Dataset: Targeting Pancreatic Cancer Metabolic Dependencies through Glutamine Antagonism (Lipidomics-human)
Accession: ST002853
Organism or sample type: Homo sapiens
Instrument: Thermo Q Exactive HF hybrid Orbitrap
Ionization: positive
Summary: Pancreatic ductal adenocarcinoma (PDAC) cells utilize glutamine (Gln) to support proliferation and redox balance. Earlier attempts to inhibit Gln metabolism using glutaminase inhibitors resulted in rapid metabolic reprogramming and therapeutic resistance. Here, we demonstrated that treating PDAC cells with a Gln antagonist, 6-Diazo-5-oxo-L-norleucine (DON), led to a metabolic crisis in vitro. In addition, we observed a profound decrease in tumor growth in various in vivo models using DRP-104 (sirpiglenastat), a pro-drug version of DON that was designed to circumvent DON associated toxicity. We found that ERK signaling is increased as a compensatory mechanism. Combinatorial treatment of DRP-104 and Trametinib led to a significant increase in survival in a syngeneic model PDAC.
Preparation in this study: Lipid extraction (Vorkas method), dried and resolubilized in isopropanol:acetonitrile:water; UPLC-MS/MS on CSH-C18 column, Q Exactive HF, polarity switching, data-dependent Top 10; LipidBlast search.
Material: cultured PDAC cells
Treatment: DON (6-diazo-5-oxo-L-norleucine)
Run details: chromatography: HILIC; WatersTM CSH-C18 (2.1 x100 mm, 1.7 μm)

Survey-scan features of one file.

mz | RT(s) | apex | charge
111.0921 | 8 | 2.2e5 | -
121.4904 | 8 | 7.7e4 | -
121.4460 | 8 | 7.7e4 | -
77.7511 | 8 | 6.4e4 | -
77.7282 | 8 | 5.8e4 | -
77.7170 | 8 | 4.3e4 | -
121.4689 | 8 | 4.0e4 | -
121.4239 | 8 | 3.7e4 | -
485.8795 | 8 | 3.6e4 | -
77.7620 | 8 | 2.9e4 | -
80.0502 | 9 | 2.2e5 | -
115.0635 | 9 | 6.9e4 | -
684.2016 | 9 | 6.0e4 | 1
70.0659 | 9 | 6.0e4 | -
151.0326 | 9 | 4.9e4 | -
122.0847 | 9 | 4.2e4 | -
112.0620 | 9 | 3.0e4 | -
610.1832 | 9 | 2.9e4 | -
117.1026 | 9 | 2.7e4 | -
127.0616 | 9 | 2.5e4 | -
136.0483 | 11 | 1.4e5 | -
114.0447 | 11 | 9.1e4 | -
74.0609 | 11 | 4.9e4 | -
165.1125 | 11 | 3.1e4 | -
100.0762 | 13 | 1.7e5 | 1
125.0824 | 13 | 9.6e4 | -
228.2322 | 13 | 7.9e4 | -
172.1527 | 13 | 7.5e4 | -
126.0777 | 13 | 3.4e4 | -
168.1232 | 13 | 2.6e4 | -
133.0861 | 13 | 2.5e4 | -
136.0218 | 14 | 6.8e4 | -
107.0707 | 14 | 3.3e4 | -
170.0966 | 14 | 2.7e4 | -
123.0556 | 16 | 1.4e5 | -
97.0402 | 16 | 2.5e4 | -
102.0919 | 17 | 1.3e5 | -
111.0557 | 17 | 1.1e5 | -
89.0604 | 17 | 5.7e4 | -
163.1330 | 18 | 1.6e5 | 1
86.0608 | 18 | 1.0e5 | -
186.1854 | 18 | 4.8e4 | -
347.2423 | 18 | 3.0e4 | -
135.1018 | 20 | 5.7e4 | -
115.0950 | 25 | 4.4e4 | -
136.9500 | 25 | 2.8e4 | -
202.9217 | 29 | 8.1e4 | -
217.1074 | 29 | 8.1e4 | -
121.4445 | 29 | 2.6e4 | -
168.9462 | 30 | 3.1e4 | -
121.4455 | 34 | 2.6e4 | -
121.4879 | 34 | 2.5e4 | -
327.0076 | 40 | 3.5e4 | -
212.0403 | 45 | 3.3e4 | -
121.4876 | 45 | 2.5e4 | -
212.1509 | 47 | 3.0e4 | -
173.0810 | 49 | 2.5e4 | -
241.1545 | 51 | 4.1e4 | -
268.8931 | 52 | 2.7e4 | -
144.9513 | 54 | 3.2e4 | -
84.0451 | 54 | 2.7e4 | -
121.4449 | 54 | 2.6e4 | -
172.1333 | 54 | 2.5e4 | -
261.1208 | 56 | 4.5e4 | -
121.4431 | 57 | 2.5e4 | -
359.2398 | 58 | 9.8e4 | -
139.1231 | 58 | 5.5e4 | -
197.1650 | 58 | 3.2e4 | -
198.1966 | 58 | 3.1e4 | -
101.1079 | 60 | 3.3e4 | -
145.0143 | 61 | 3.4e4 | -
121.4870 | 63 | 2.6e4 | -
96.9579 | 64 | 3.4e4 | -
145.0135 | 65 | 3.5e4 | -
121.4413 | 71 | 2.6e4 | -
130.0501 | 72 | 2.9e4 | -
155.1544 | 73 | 1.3e5 | -
220.0405 | 73 | 3.4e4 | -
84.0564 | 76 | 2.5e4 | -
199.0755 | 77 | 5.8e4 | -
135.1018 | 79 | 2.5e4 | -
162.9845 | 80 | 2.2e5 | -
162.9293 | 80 | 5.5e4 | -
233.9149 | 83 | 9.3e4 | -
234.9178 | 83 | 4.5e4 | -
144.9277 | 84 | 1.1e5 | -
127.0729 | 84 | 5.3e4 | -
212.0332 | 84 | 3.3e4 | -
235.9130 | 87 | 7.9e4 | -
103.9558 | 91 | 7.7e4 | -
182.0847 | 91 | 4.7e4 | -
206.0249 | 91 | 3.4e4 | -
105.9540 | 91 | 3.3e4 | -
145.0144 | 91 | 3.1e4 | -
121.4430 | 98 | 2.7e4 | -
121.4422 | 100 | 2.6e4 | -
144.9505 | 102 | 3.5e4 | -
121.4878 | 102 | 2.5e4 | -
121.4863 | 106 | 2.4e4 | -
97.9919 | 110 | 2.2e5 | -
